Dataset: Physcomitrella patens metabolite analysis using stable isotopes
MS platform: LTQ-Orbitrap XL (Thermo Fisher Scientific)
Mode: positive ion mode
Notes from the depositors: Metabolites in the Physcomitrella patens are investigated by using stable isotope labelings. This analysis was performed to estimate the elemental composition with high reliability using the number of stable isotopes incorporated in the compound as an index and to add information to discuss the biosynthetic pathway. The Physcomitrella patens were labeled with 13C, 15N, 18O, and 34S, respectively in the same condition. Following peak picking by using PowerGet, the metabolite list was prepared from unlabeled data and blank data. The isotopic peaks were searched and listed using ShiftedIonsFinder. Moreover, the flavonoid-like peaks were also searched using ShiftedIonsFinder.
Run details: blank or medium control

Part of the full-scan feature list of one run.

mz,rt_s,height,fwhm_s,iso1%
694.515,23,5.8e4,42,-
708.531,23,2.6e4,31,-
701.429,26,1.7e4,42,-
685.454,29,3.6e4,36,-
663.472,29,1.7e4,39,47
896.010,35,2.2e4,22,23
893.031,35,1.7e4,28,100
686.458,38,1.3e4,31,-
695.518,43,2.6e4,42,-
721.526,46,5.3e4,10,-
112.090,46,4.9e4,13,-
445.132,46,4.4e4,80,28
509.293,46,4.1e4,10,-
102.094,46,3.9e4,8,-
797.183,46,3.8e4,10,73
881.781,46,3.7e4,16,60
144.986,46,3.3e4,21,-
515.277,46,3.3e4,33,-
707.188,46,3.2e4,10,55
895.508,46,3.1e4,25,52
588.397,46,2.6e4,8,-
684.275,46,2.3e4,21,-
559.304,46,2.3e4,24,-
316.293,46,2.2e4,10,-
575.278,46,2.0e4,10,-
288.261,46,1.9e4,8,-
496.434,46,1.5e4,33,28
525.267,46,1.5e4,10,-
373.108,46,1.4e4,16,-
624.271,46,1.1e4,10,-
864.290,46,8.5e3,16,80
526.445,46,7.9e3,38,-
578.789,46,7.7e3,21,-
399.264,46,7.6e3,41,-
355.079,46,6.6e3,50,-
578.745,46,6.5e3,24,-
497.359,46,5.0e3,27,-
568.364,46,4.7e3,13,-
672.600,48,4.4e4,7,96
140.999,48,4.0e4,7,-
